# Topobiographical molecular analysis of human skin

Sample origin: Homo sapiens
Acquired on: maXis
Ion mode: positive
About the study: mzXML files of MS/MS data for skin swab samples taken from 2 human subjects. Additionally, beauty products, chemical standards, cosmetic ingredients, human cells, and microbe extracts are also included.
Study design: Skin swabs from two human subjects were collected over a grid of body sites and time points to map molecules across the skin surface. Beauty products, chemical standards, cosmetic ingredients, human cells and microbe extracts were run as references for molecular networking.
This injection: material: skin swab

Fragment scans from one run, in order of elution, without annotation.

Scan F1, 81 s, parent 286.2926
peak,peak_mz,I(rel)
1,103.0752,999
2,187.1688,593
3,153.1281,483
4,229.2103,381
5,150.1318,372
6,201.1853,372
7,139.1108,364
8,109.0999,355
9,117.0883,355
10,196.1811,355
11,195.1729,330
12,177.1619,313
13,163.1448,305
14,125.0953,296

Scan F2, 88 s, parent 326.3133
peak,peak_mz,I(rel)
1,285.2782,999
2,267.2661,288
3,286.2785,255
4,303.2874,185
5,304.2904,93
6,247.2357,71
7,95.0842,62
8,109.1020,59
9,123.1198,59
10,145.1250,59
11,93.0681,57
12,125.0977,57
13,103.0748,55
14,201.1874,55

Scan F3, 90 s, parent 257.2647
peak,peak_mz,I(rel)
1,125.0939,999
2,149.1337,678
3,173.1547,474
4,113.1325,440
5,121.1008,440
6,181.1563,440
7,101.0619,373
8,135.1147,373
9,107.0872,356
10,117.0866,356
11,137.1350,356
12,159.1380,356
13,97.0650,339
14,103.0756,339

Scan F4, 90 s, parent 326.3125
peak,peak_mz,I(rel)
1,285.2773,999
2,286.2821,249
3,267.2683,198
4,303.2891,147
5,268.2680,107
6,187.1673,78
7,117.0905,76
8,304.2917,65
9,249.2685,62
10,101.0600,58
11,109.1051,58
12,209.1845,58
13,303.3562,58
14,111.1155,56

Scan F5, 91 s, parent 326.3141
peak,peak_mz,I(rel)
1,285.2780,999
2,303.2850,283
3,286.2821,242
4,267.2656,197
5,268.2754,113
6,95.0878,107
7,297.1621,81
8,249.2654,72
9,122.1093,69
10,229.2168,66
11,265.8970,66
12,305.2845,63
13,137.1293,60
14,201.1833,60

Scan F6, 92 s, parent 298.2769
peak,peak_mz,I(rel)
1,257.2464,999
2,275.2585,228
3,239.2354,175
4,258.2513,124
5,276.2573,105
6,125.1332,78
7,111.1159,67
8,263.2420,67
9,165.1600,64
10,240.2333,64
11,103.0765,59
12,135.1161,59
13,219.2149,56
14,101.0539,54

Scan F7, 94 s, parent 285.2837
peak,peak_mz,I(rel)
1,103.0751,999
2,109.1000,531
3,117.0885,486
4,125.0948,486
5,215.1952,451
6,139.1113,398
7,159.1375,398
8,187.1697,398
9,121.1014,354
10,233.2042,345
11,163.1457,327
12,149.1326,318
13,97.0645,265
14,145.1218,265

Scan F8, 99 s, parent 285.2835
peak,peak_mz,I(rel)
1,125.0957,999
2,173.1527,842
3,131.1082,799
4,117.0900,742
5,187.1701,671
6,229.2129,600
7,201.1808,571
8,244.9339,514
9,123.1146,500
10,135.1156,500
11,139.1106,500
12,159.1372,500
13,167.1436,500
14,181.1582,500

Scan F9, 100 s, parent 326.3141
peak,peak_mz,I(rel)
1,285.2765,999
2,286.2821,292
3,303.2860,114
4,304.2897,103
5,111.1136,101
6,249.2541,92
7,117.0956,88
8,267.2694,86
9,287.2840,86
10,201.1805,77
11,265.2490,61
12,162.8710,59
13,215.1975,57
14,179.1815,55

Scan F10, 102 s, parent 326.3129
peak,peak_mz,I(rel)
1,285.2788,999
2,303.2871,275
3,286.2828,225
4,267.2664,213
5,103.0725,112
6,304.2900,101
7,205.1563,70
8,139.1094,67
9,141.1286,67
10,167.1825,67
11,293.1624,67
12,111.1223,65
13,93.0719,62
14,265.2421,62

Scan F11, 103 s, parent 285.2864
peak,peak_mz,I(rel)
1,103.0742,999
2,191.1773,456
3,201.1854,449
4,111.0801,442
5,121.1052,427
6,97.0998,420
7,215.2015,413
8,247.2457,362
9,104.0802,297
10,195.1765,297
11,254.9189,297
12,109.1026,290
13,125.0949,275
14,182.1586,268

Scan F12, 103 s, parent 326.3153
peak,peak_mz,I(rel)
1,285.2776,999
2,286.2809,108
3,267.2666,102
4,303.2857,100
5,111.1182,68
6,109.0984,53
7,137.1320,53
8,287.2827,49
9,111.0801,39
10,91.0556,36
11,219.1971,36
12,191.1746,35
13,209.1918,35
14,97.0630,33

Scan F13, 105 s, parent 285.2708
peak,peak_mz,I(rel)
1,117.0892,999
2,149.1323,873
3,103.0736,724
4,201.1808,609
5,159.1383,551
6,131.1053,471
7,165.1600,460
8,135.1156,448
9,109.1006,437
10,153.1235,437
11,192.1807,413
12,111.1173,402
13,209.1912,367
14,247.2463,356

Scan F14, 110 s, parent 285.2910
peak,peak_mz,I(rel)
1,103.0755,999
2,153.1266,908
3,101.0599,554
4,139.1120,508
5,111.0785,390
6,201.1821,372
7,117.0877,363
8,121.1003,363
9,187.1715,363
10,125.0959,354
11,215.1984,345
12,109.0992,336
13,145.1251,336
14,149.1324,336

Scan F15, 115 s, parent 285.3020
peak,peak_mz,I(rel)
1,103.0761,999
2,187.1680,682
3,149.1322,587
4,243.2285,555
5,209.1891,539
6,131.1124,444
7,171.1330,396
8,109.1004,381
9,117.0934,349
10,159.1346,349
11,202.1855,349
12,219.1880,349
13,139.1105,333
14,111.0800,317

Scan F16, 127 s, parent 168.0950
peak,peak_mz,I(rel)
1,149.1166,999
2,150.1200,174
3,131.1066,140
4,166.1411,51
5,121.0530,49
6,133.1116,46
7,117.0922,41
8,103.0402,32
9,132.0585,32
10,159.0798,30
11,125.9846,29
12,129.9768,29
13,147.9740,29
14,126.9411,27

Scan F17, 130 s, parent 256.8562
peak,peak_mz,I(rel)
1,123.1163,999
2,187.1715,938
3,237.2209,938
4,235.0872,878
5,103.0796,817
6,223.0906,817
7,187.1183,727
8,202.1132,727
9,129.0960,666
10,135.1169,666
11,153.1234,666
12,157.1205,666
13,195.1687,666
14,231.0836,666

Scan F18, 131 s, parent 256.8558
peak,peak_mz,I(rel)
1,224.1698,999
2,245.0755,965
3,179.9274,932
4,145.1148,832
5,236.9381,832
6,143.0909,799
7,223.8217,799
8,221.1823,766
9,126.0533,732
10,102.0878,699
11,202.1115,699
12,240.1592,699
13,125.1365,666
14,138.9874,666

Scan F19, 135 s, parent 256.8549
peak,peak_mz,I(rel)
1,219.2144,999
2,223.8245,817
3,135.1191,757
4,202.1068,757
5,171.0991,726
6,213.9159,726
7,103.0724,696
8,193.1325,696
9,201.1830,696
10,102.0919,666
11,239.1499,666
12,181.1641,636
13,185.1543,636
14,187.1698,636

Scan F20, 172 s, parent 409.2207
peak,peak_mz,I(rel)
1,247.0842,999
2,265.0947,313
3,248.0900,276
4,111.0111,163
5,175.0624,160
6,149.0493,157
7,131.0394,135
8,129.0214,122
9,113.0276,116
10,363.2043,113
11,219.0889,110
12,201.0774,94
13,130.0262,81
14,218.9617,69

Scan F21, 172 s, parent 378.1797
peak,peak_mz,I(rel)
1,235.0614,999
2,334.1418,605
3,217.0473,350
4,116.9618,192
5,376.1765,161
6,172.0172,124
7,233.0678,124
8,305.1423,118
9,208.0354,114
10,215.0478,108
11,291.0353,108
12,190.0318,104
13,132.9562,101
14,100.9688,98

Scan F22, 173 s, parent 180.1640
peak,peak_mz,I(rel)
1,163.1316,999
2,154.0740,531
3,107.0698,523
4,126.0434,223
5,145.0165,174
6,175.0654,121
7,101.0954,115
8,128.0582,103
9,129.0222,103
10,163.0254,91
11,160.0944,83
12,113.0280,75
13,153.0678,74
14,169.1002,74

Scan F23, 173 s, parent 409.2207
peak,peak_mz,I(rel)
1,247.0846,999
2,265.0942,608
3,129.0224,135
4,185.1118,122
5,149.0457,92
6,167.0602,87
7,111.0133,85
8,237.0998,81
9,131.0358,74
10,175.0647,63
11,248.0879,63
12,113.0260,61
13,219.0907,57
14,247.1854,50

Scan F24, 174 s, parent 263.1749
peak,peak_mz,I(rel)
1,182.1053,999
2,145.0156,100
3,113.0374,93
4,232.0354,83
5,217.0496,80
6,237.1024,78
7,219.0887,73
8,99.9597,60
9,126.0579,60
10,154.0735,60
11,163.0258,60
12,119.0529,58
13,252.0637,58
14,128.0613,55

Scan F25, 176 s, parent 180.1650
peak,peak_mz,I(rel)
1,163.1319,999
2,107.0696,540
3,101.0930,132
4,126.0399,115
5,164.1362,113
6,128.0556,102
7,154.0725,96
8,108.0726,81
9,145.0177,79
10,163.0294,70
11,119.0518,64
12,89.0575,53
13,110.0473,53
14,97.9680,51

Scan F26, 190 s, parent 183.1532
peak,peak_mz,I(rel)
1,156.1379,999
2,162.0035,228
3,157.1431,179
4,164.0632,131
5,108.9967,121
6,117.9804,97
7,143.9890,92
8,113.9620,82
9,139.9817,78

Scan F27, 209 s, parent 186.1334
peak,peak_mz,I(rel)
1,163.1127,999
2,163.9343,888
3,181.1241,833
4,145.1004,555
5,98.0468,426
6,113.9650,426
7,154.0202,407
8,143.9627,388
9,146.9262,370
10,162.0041,370
11,101.9513,352
12,127.9668,352

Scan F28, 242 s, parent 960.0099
peak,peak_mz,I(rel)
1,465.2718,999
2,316.8487,792
3,277.2193,724
4,810.8932,724

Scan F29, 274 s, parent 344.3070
peak,peak_mz,I(rel)
1,240.2310,999
2,241.2347,140
3,242.2341,125
4,105.0326,80
5,163.0721,80
6,293.1723,60
7,301.1439,52
8,241.1369,49
9,317.1314,49
10,95.0870,47
11,201.0056,47
12,322.9109,45
13,284.9250,43
14,326.8887,43

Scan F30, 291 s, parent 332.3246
peak,peak_mz,I(rel)
1,149.0597,999
2,270.2713,362
3,225.9147,318
4,257.0596,274
5,294.1060,274
6,193.0112,242
7,214.0820,231
8,313.2737,231
9,164.9557,220
10,269.9290,220
11,307.0657,220
12,177.1250,208
13,214.9322,208
14,269.1064,208

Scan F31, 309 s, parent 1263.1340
peak,peak_mz,I(rel)
1,434.1834,999
2,434.6857,782
3,848.8928,441
4,435.1863,439
5,848.3938,362
6,641.2869,308
7,849.3934,266
8,641.7863,252
9,435.6892,158
10,1055.9902,152
11,849.8875,150
12,436.1797,148
13,1055.4995,144
14,367.1473,133

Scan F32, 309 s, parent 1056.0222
peak,peak_mz,I(rel)
1,434.1808,999
2,367.1472,596
3,434.6893,493
4,848.8900,457
5,641.2869,370
6,641.7909,324
7,300.1083,288
8,642.2909,195
9,848.3840,185
10,849.3859,182
11,435.6882,162
12,368.1625,139
13,642.7851,132
14,849.8975,126

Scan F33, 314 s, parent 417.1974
peak,peak_mz,I(rel)
1,119.0853,999
2,415.2143,154
3,135.0807,151
4,120.0892,120
5,107.0853,104
6,117.0705,97
7,133.0611,97
8,281.1313,84
9,104.0611,77
10,106.0712,61
11,297.8771,56
12,320.9812,52
13,91.0537,50
14,175.0566,47

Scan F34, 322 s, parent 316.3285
peak,peak_mz,I(rel)
1,149.0591,999
2,142.1602,172
3,159.9661,172
4,232.9217,172
5,293.9114,172
6,165.0475,164
7,303.1655,164

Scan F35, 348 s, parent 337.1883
peak,peak_mz,I(rel)
1,299.2941,999
2,222.1444,957
3,271.8428,916
4,314.0623,874
5,95.0851,832
6,230.9809,791

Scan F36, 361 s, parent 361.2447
peak,peak_mz,I(rel)
1,163.0735,999
2,323.1253,276
3,105.0336,264
4,107.9663,264
5,167.1049,253
6,164.0784,230
7,201.9990,230
8,277.8549,230
9,123.9395,218
10,256.0055,218

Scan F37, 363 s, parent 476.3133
peak,peak_mz,I(rel)
1,191.1063,999
2,135.0803,286
3,309.2030,267
4,173.0972,195
5,107.0487,143
6,192.1120,133
7,161.0936,130
8,459.2795,114
9,235.1301,104
10,323.1586,98
11,277.1465,94
12,194.1121,78
13,209.1165,78
14,441.2614,78

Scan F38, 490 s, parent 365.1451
peak,peak_mz,I(rel)
1,243.0973,999
2,141.1122,624
3,162.9057,549
4,164.0837,549
5,250.8942,524
6,265.1425,524
7,331.9374,524
8,178.8838,500
9,198.0767,500
10,318.8657,500
11,245.8684,474

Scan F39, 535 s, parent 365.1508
peak,peak_mz,I(rel)
1,319.2845,999
2,200.1357,733
3,276.8751,733
4,179.0965,633
5,243.0960,599
6,158.9598,566

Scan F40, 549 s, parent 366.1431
peak,peak_mz,I(rel)
1,366.1382,999
2,195.1219,167
3,295.9129,159
4,238.9381,152
5,300.8755,152
6,243.1011,145
7,305.9315,145
8,129.9856,138
9,166.9845,138
10,184.2146,138
11,151.0910,130

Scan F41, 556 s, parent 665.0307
peak,peak_mz,I(rel)
1,663.4487,999
2,173.1537,765
3,656.4911,702
4,231.1957,659
5,657.0020,638
6,309.2086,574
7,241.1989,553
8,269.7234,510
9,658.4637,510
10,662.6089,510
11,485.3479,489
12,594.9180,489
13,115.1119,468
14,598.4632,468

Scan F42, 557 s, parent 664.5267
peak,peak_mz,I(rel)
1,655.9948,999
2,173.1556,728
3,658.9903,627
4,656.5007,610
5,115.1098,593
6,118.0982,457
7,662.2324,423
8,184.8896,407
9,345.7851,407
10,662.9389,407
11,257.8859,389
12,415.3061,389
13,465.0144,389
14,427.3058,373

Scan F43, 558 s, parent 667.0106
peak,peak_mz,I(rel)
1,665.0154,999
2,664.5092,685
3,655.9941,380
4,227.1991,284
5,173.1539,217
6,657.0000,176
7,664.7032,159
8,663.4733,130
9,665.1287,125
10,231.2025,121
11,243.1789,113
12,116.0781,105
13,301.7239,105
14,269.7204,100

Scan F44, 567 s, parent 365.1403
peak,peak_mz,I(rel)
1,365.1356,999
2,151.0980,117
3,347.3130,70
4,189.0187,60
5,363.1795,57
6,192.9431,52

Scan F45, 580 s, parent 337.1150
peak,peak_mz,I(rel)
1,107.9654,999
2,221.9310,899

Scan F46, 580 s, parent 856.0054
peak,peak_mz,I(rel)
1,173.1530,999
2,233.2010,912
3,117.0866,738
4,769.6328,738
5,233.1748,695
6,854.1648,652
7,272.1905,630
8,774.7062,630
9,342.9218,608
10,749.9041,608
11,463.3520,543
12,203.1620,521
13,575.7498,500
14,852.7999,478
